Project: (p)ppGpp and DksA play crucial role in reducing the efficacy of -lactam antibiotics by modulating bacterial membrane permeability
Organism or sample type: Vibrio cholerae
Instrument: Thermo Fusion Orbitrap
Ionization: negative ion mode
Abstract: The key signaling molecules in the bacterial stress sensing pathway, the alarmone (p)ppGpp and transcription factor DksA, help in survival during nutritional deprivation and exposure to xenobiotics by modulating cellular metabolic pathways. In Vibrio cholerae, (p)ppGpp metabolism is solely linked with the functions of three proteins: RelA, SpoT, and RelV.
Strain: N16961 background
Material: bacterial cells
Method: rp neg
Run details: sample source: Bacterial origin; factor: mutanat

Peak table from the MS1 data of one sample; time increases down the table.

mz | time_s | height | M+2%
173.005 | 104 | 7.3e3 | -
327.859 | 104 | 5.5e3 | -
257.993 | 104 | 5.2e3 | -
251.959 | 104 | 5.0e3 | -
171.103 | 104 | 5.0e3 | -
244.130 | 104 | 4.5e3 | -
252.900 | 104 | 4.1e3 | -
311.086 | 104 | 4.0e3 | -
152.925 | 104 | 3.9e3 | -
257.857 | 104 | 3.0e3 | -
192.990 | 106 | 3.2e4 | -
325.959 | 106 | 3.2e4 | -
134.047 | 106 | 2.9e4 | -
287.996 | 106 | 2.6e4 | -
264.074 | 106 | 2.5e4 | -
234.956 | 106 | 2.1e4 | -
260.977 | 106 | 1.9e4 | -
213.013 | 106 | 1.9e4 | -
236.956 | 106 | 1.8e4 | -
173.009 | 106 | 1.6e4 | -
277.968 | 106 | 1.4e4 | -
325.862 | 106 | 1.3e4 | -
292.988 | 106 | 1.3e4 | -
302.944 | 106 | 1.3e4 | -
286.056 | 106 | 1.2e4 | -
393.947 | 106 | 1.1e4 | -
332.977 | 106 | 1.1e4 | -
415.929 | 106 | 1.1e4 | -
304.944 | 106 | 1.1e4 | -
316.999 | 106 | 1.1e4 | -
293.052 | 106 | 1.0e4 | -
429.027 | 106 | 9.5e3 | -
348.949 | 106 | 8.9e3 | -
289.886 | 106 | 8.9e3 | -
370.931 | 106 | 8.5e3 | -
198.027 | 106 | 8.2e3 | -
264.989 | 106 | 8.1e3 | -
354.043 | 106 | 8.1e3 | -
194.987 | 106 | 7.7e3 | -
238.952 | 106 | 7.0e3 | -
337.913 | 106 | 6.0e3 | -
410.937 | 106 | 5.9e3 | -
364.931 | 106 | 5.8e3 | -
290.993 | 106 | 5.1e3 | -
321.965 | 106 | 4.9e3 | -
315.930 | 106 | 4.5e3 | -
281.854 | 106 | 2.8e3 | -
335.891 | 108 | 2.2e4 | -
185.994 | 108 | 9.7e3 | -
275.959 | 108 | 7.8e3 | -
304.987 | 108 | 7.5e3 | -
290.874 | 108 | 7.0e3 | -
262.974 | 108 | 6.9e3 | -
237.908 | 108 | 6.5e3 | -
250.949 | 108 | 5.1e3 | -
218.993 | 108 | 4.7e3 | -
286.980 | 108 | 4.2e3 | -
231.099 | 109 | 7.9e3 | -
177.040 | 109 | 5.6e3 | -
231.944 | 109 | 5.0e3 | -
223.902 | 109 | 4.6e3 | -
288.120 | 111 | 9.0e3 | -
372.070 | 111 | 5.9e3 | -
277.937 | 113 | 2.6e4 | -
160.061 | 113 | 1.8e4 | -
327.914 | 113 | 1.6e4 | -
91.014 | 113 | 1.5e4 | -
248.983 | 113 | 1.3e4 | -
301.937 | 113 | 9.3e3 | -
136.862 | 113 | 7.6e3 | -
367.907 | 113 | 6.9e3 | -
276.988 | 113 | 3.2e3 | -
305.932 | 115 | 3.6e4 | -
275.845 | 115 | 3.4e4 | -
277.842 | 115 | 2.9e4 | -
172.962 | 115 | 2.8e4 | -
199.805 | 115 | 2.6e4 | -
252.997 | 115 | 2.5e4 | -
335.857 | 115 | 2.1e4 | -
231.015 | 115 | 2.1e4 | -
161.009 | 115 | 1.8e4 | -
250.979 | 115 | 1.8e4 | -
159.030 | 115 | 1.7e4 | -
296.915 | 115 | 1.6e4 | -
337.854 | 115 | 1.5e4 | -
133.050 | 115 | 1.3e4 | -
244.962 | 115 | 1.2e4 | -
355.914 | 115 | 1.2e4 | -
214.929 | 115 | 9.4e3 | -
279.839 | 115 | 8.6e3 | -
326.961 | 115 | 8.3e3 | -
276.978 | 115 | 8.2e3 | -
395.901 | 115 | 8.1e3 | -
287.871 | 115 | 8.0e3 | -
295.904 | 115 | 7.8e3 | -
204.973 | 115 | 6.6e3 | -
262.935 | 115 | 6.3e3 | -
260.934 | 115 | 6.2e3 | -
297.901 | 115 | 5.9e3 | -
212.981 | 115 | 5.7e3 | -
201.802 | 115 | 5.7e3 | -
376.854 | 115 | 5.5e3 | -
228.984 | 115 | 5.2e3 | -
345.885 | 115 | 5.1e3 | -
595.664 | 115 | 3.7e3 | -
155.071 | 115 | 3.2e3 | -
272.961 | 116 | 1.0e4 | -
174.959 | 116 | 8.9e3 | -
267.896 | 116 | 7.7e3 | -
322.922 | 116 | 7.4e3 | -
256.822 | 116 | 5.6e3 | -
298.910 | 116 | 5.5e3 | -
146.933 | 116 | 5.2e3 | -
460.856 | 116 | 4.1e3 | -
296.972 | 116 | 4.1e3 | -
159.887 | 116 | 3.7e3 | -
387.115 | 116 | 3.3e3 | -
286.912 | 116 | 3.2e3 | -
90.993 | 118 | 1.6e4 | -
420.841 | 118 | 1.5e4 | -
216.880 | 118 | 1.2e4 | -
275.919 | 118 | 1.1e4 | -
90.995 | 118 | 9.7e3 | -
240.903 | 118 | 6.7e3 | -
160.844 | 118 | 3.4e3 | -
115.921 | 120 | 3.2e4 | -
245.895 | 120 | 2.7e4 | -
236.930 | 120 | 2.5e4 | -
554.124 | 120 | 1.3e4 | -
195.968 | 120 | 8.7e3 | -
424.818 | 120 | 8.2e3 | -
169.834 | 120 | 6.6e3 | -
91.235 | 120 | 6.0e3 | -
492.806 | 120 | 4.5e3 | -
278.853 | 120 | 4.4e3 | -
366.870 | 120 | 4.3e3 | -
391.888 | 120 | 4.2e3 | -
363.893 | 120 | 4.1e3 | -
304.870 | 120 | 3.7e3 | -
88.012 | 120 | 3.2e3 | -
186.934 | 120 | 2.9e3 | -
524.627 | 120 | 2.8e3 | -
257.914 | 122 | 3.0e4 | -
137.036 | 122 | 2.5e4 | -
134.865 | 122 | 2.4e4 | -
330.061 | 122 | 2.0e4 | -
91.014 | 122 | 1.6e4 | -
237.930 | 122 | 9.5e3 | -
182.919 | 122 | 7.1e3 | -
167.837 | 122 | 6.8e3 | -
134.988 | 122 | 5.0e3 | -
174.887 | 122 | 3.8e3 | -
165.929 | 122 | 3.8e3 | -
158.847 | 122 | 3.3e3 | -
196.926 | 122 | 2.6e3 | -
164.947 | 123 | 1.3e4 | -
215.104 | 123 | 1.0e4 | -
196.944 | 123 | 6.1e3 | -
488.829 | 123 | 5.9e3 | -
144.943 | 123 | 5.1e3 | -
410.813 | 123 | 3.8e3 | -
257.955 | 123 | 3.4e3 | -
428.958 | 123 | 3.0e3 | -
343.906 | 123 | 2.6e3 | -
226.909 | 125 | 1.6e4 | -
135.031 | 125 | 1.1e4 | -
236.927 | 125 | 1.1e4 | -
136.863 | 125 | 9.8e3 | -
208.935 | 125 | 8.7e3 | -
267.999 | 125 | 8.2e3 | -
91.235 | 125 | 6.6e3 | -
314.005 | 125 | 5.9e3 | -
324.881 | 125 | 5.9e3 | -
166.924 | 125 | 4.0e3 | -
214.893 | 125 | 4.0e3 | -
392.868 | 125 | 3.9e3 | -
224.921 | 127 | 2.1e4 | -
292.909 | 127 | 1.1e4 | -
148.970 | 127 | 9.5e3 | -
328.904 | 127 | 9.1e3 | -
275.089 | 127 | 5.2e3 | -
377.844 | 127 | 4.1e3 | -
213.882 | 127 | 4.1e3 | -
274.859 | 127 | 3.9e3 | -
191.931 | 127 | 3.7e3 | -
217.850 | 127 | 3.1e3 | -
441.809 | 127 | 3.0e3 | -
196.922 | 127 | 2.9e3 | -
196.885 | 127 | 2.4e3 | -
203.104 | 129 | 5.5e3 | -
146.931 | 129 | 5.0e3 | -
203.844 | 129 | 4.2e3 | -
370.887 | 129 | 3.9e3 | -
247.893 | 129 | 3.7e3 | -
189.861 | 129 | 3.1e3 | -
194.856 | 131 | 4.8e3 | -
257.947 | 131 | 4.7e3 | -
324.859 | 131 | 3.6e3 | -
291.865 | 131 | 3.6e3 | -
204.034 | 132 | 3.4e4 | -
